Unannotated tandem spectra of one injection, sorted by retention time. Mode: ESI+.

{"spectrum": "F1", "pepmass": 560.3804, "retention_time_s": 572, "mz": [81.0720,89.0538,119.0883,121.0656,133.0846,147.0737,147.1125,165.0914,177.1234,184.0683,191.1099,221.1400,226.9518,227.0229,233.1885,277.2201,291.1381,300.0805,403.2341,404.2326,516.3500,560.3720], "y": [14,15,17,15,23,16,15,38,18,15,15,20,15,15,15,25,17,22,25,15,21,100]}

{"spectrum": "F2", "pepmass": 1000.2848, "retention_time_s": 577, "mz": [149.0448,167.0578,223.0648,225.0428,226.0490,265.0209,266.9998,281.0500,285.0120,299.0619,300.0675,355.0729,356.0703,357.0654,359.0295,371.1024,372.0986,373.0992,429.0854,430.1005,445.1203,446.1288], "y": [19,17,29,57,13,16,13,39,53,50,21,70,43,15,28,100,35,25,33,15,46,22]}

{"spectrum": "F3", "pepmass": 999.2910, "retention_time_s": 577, "mz": [223.0634,225.0423,267.0032,281.0497,282.0500,285.0084,297.0921,299.0648,300.0611,355.0728,356.0739,357.0668,359.0320,371.1035,372.1013,373.1039,429.0903,445.1210,446.1202,447.1174,503.1152,504.1054], "y": [48,54,19,34,17,32,20,96,19,54,34,26,45,100,48,29,35,64,27,21,18,16]}

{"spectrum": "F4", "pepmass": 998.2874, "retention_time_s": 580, "mz": [149.0426,167.0558,223.0643,225.0442,267.0012,268.9911,285.0106,286.0108,299.0630,300.0610,341.0142,355.0662,359.0312,360.0266,371.1046,372.0977,373.1142,429.0926,445.1220,446.1208,447.1035,503.1025], "y": [21,27,25,55,64,20,54,25,88,26,36,100,54,24,71,32,28,26,76,28,20,26]}

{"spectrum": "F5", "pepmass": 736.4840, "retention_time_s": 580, "mz": [85.0794,85.1012,97.0636,121.0611,139.0686,225.9856,226.0505,229.9979,233.1924,245.1163,270.9535,299.2515,383.3707,385.9399,402.2177,435.0813,537.3088,551.5129,551.8324,565.5057,733.3420,736.4932], "y": [9,11,11,11,10,9,9,9,14,11,8,11,12,9,9,9,9,10,8,13,10,100]}

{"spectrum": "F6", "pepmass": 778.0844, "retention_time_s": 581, "mz": [215.9734,225.9356,241.9414,245.9414,246.9228,266.9960,268.9856,285.0130,299.0584,317.9511,355.0714,359.0305,371.1022,373.0967,409.9428,429.9550,449.9669,561.9748,693.9952,695.0015,736.0438,737.0530], "y": [6,6,5,5,5,6,6,5,5,5,6,4,15,5,7,5,5,6,100,16,28,4]}

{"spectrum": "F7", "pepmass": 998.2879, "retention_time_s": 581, "mz": [149.0448,225.0448,226.0472,227.0329,266.9987,281.0541,285.0106,299.0621,300.0658,341.0146,355.0702,356.0743,359.0309,371.1046,372.1025,373.0989,374.0844,429.0958,430.0928,445.1295,446.1194,504.1125], "y": [11,19,10,10,12,18,34,47,30,12,32,19,34,100,36,10,15,27,12,43,19,14]}

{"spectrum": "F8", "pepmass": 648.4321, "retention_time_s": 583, "mz": [89.0630,101.0570,109.9274,127.0770,133.1009,150.9807,167.9743,190.9102,199.1109,233.1798,243.0896,249.1380,250.1367,267.1544,277.2236,279.1570,285.1027,325.0025,491.2838,577.6301,603.4157,648.4352], "y": [8,14,8,8,8,9,8,8,8,9,10,16,7,8,16,9,8,7,16,9,15,100]}

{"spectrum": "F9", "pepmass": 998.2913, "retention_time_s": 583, "mz": [167.0544,207.0302,223.0600,225.0416,239.0949,281.0526,285.0126,286.0123,287.0018,299.0612,341.0216,355.0730,356.0716,357.0634,359.0290,360.0243,361.0256,371.1013,373.1016,429.0995,445.1183,446.1219], "y": [12,17,14,28,12,20,30,12,13,35,17,33,16,15,19,13,11,100,16,12,28,13]}

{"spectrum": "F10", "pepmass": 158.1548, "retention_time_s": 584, "mz": [98.0948,98.9801,99.0756,113.0265,116.9684,123.0794,139.0140,158.1567], "y": [7,13,10,6,8,8,6,100]}

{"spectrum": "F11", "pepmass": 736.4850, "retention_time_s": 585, "mz": [87.0414,93.0689,137.0930,147.0783,161.0804,209.0669,215.0254,233.1950,249.0756,249.1360,249.1691,299.0609,355.0774,378.7696,397.0887,476.4149,551.5023,566.5259,571.0659,691.4688,719.4523,736.4833], "y": [9,9,9,14,18,10,9,13,10,10,9,18,15,9,9,11,14,20,9,12,10,100]}

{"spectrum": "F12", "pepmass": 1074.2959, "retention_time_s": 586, "mz": [225.0453,227.0432,266.9974,268.9776,281.0573,285.0096,286.0168,297.0797,299.0632,300.0637,341.0181,355.0659,356.0703,359.0323,361.0177,371.1013,373.0962,429.0895,430.1013,445.1208,448.1198,503.0985], "y": [54,18,22,20,25,80,35,18,76,34,19,91,42,31,22,100,28,36,28,91,24,19]}

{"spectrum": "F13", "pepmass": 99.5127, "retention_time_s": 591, "mz": [78.9987,80.0703,80.9339,82.9378,87.9997,97.0099,97.9865,98.0057], "y": [9,4,6,6,12,100,9,13]}

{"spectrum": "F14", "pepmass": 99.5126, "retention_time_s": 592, "mz": [79.9949,80.9734,82.0675,88.0043,97.0081,98.0077], "y": [26,65,30,61,100,39]}

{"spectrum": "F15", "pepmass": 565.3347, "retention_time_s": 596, "mz": [93.0682,109.0992,112.0433,113.0619,137.0581,140.1126,145.9733,155.0688,190.8886,212.0441,216.0624,299.3177,310.3044,315.1425,327.3637,367.1393,372.2517,377.2519,505.3307,524.8825,541.5349,565.3343], "y": [6,6,8,6,5,5,6,7,5,6,8,9,18,6,7,6,6,7,7,6,6,100]}

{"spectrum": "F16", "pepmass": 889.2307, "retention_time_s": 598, "mz": [147.0665,149.0439,167.0570,225.0440,227.0399,239.0984,266.9981,268.9776,285.0118,295.1059,299.0600,300.0619,326.9703,344.9729,355.0684,356.0732,359.0329,360.0292,361.0347,429.0952,503.1018,843.9791], "y": [49,60,38,51,36,48,30,50,50,32,56,30,30,35,100,38,70,39,45,92,31,26]}

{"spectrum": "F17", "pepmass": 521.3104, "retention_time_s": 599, "mz": [107.9730,111.0679,124.0758,135.9774,149.0454,168.9252,190.9034,193.0909,208.9191,217.1168,223.0631,225.0477,251.1135,269.2680,281.0702,284.0404,299.0702,344.9772,345.9800,477.4013,519.3604,521.3093], "y": [7,6,5,5,10,5,25,7,13,6,10,10,5,6,6,5,9,13,5,7,5,100]}

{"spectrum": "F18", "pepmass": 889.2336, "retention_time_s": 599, "mz": [147.0646,149.0442,167.0551,207.0312,225.0433,226.0434,239.0948,267.0016,268.9772,285.0125,286.0121,295.1070,299.0659,300.0677,341.0235,355.0735,356.0756,359.0332,360.0324,361.0273,429.0908,431.0828], "y": [26,36,41,30,100,27,84,31,23,26,23,23,31,36,42,92,24,47,20,22,43,21]}

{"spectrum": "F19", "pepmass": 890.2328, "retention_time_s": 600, "mz": [149.0451,167.0568,168.0542,207.0284,225.0428,239.0950,266.9997,281.0492,285.0052,295.0995,299.0644,341.0273,355.0721,356.0654,357.0691,359.0278,360.0275,361.0284,400.9863,429.0934,430.0863,431.0884], "y": [56,37,17,14,70,55,30,28,22,14,66,13,91,14,14,39,19,15,17,100,23,25]}

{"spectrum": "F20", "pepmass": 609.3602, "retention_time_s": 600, "mz": [80.9482,97.0261,123.0831,165.0535,211.1186,225.0471,239.1006,242.8348,243.0839,249.9409,266.9998,283.0840,294.1469,299.0627,355.0706,425.8041,439.1165,483.9427,520.9714,606.4316,607.4144,609.3621], "y": [9,3,4,4,3,6,4,4,4,5,4,4,4,4,16,4,5,4,4,3,6,100]}

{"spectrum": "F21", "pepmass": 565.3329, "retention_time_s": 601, "mz": [80.9476,90.9758,101.0704,111.0350,131.0585,137.1292,139.0343,175.0423,180.8730,199.0634,213.0304,237.1465,281.2970,282.2986,309.3079,309.3294,310.3085,342.7932,448.9383,562.3677,563.2639,565.3350], "y": [11,5,7,5,4,5,5,6,5,5,5,5,5,5,5,5,11,4,5,9,5,100]}

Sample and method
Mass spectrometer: maXis
Run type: blank
Title: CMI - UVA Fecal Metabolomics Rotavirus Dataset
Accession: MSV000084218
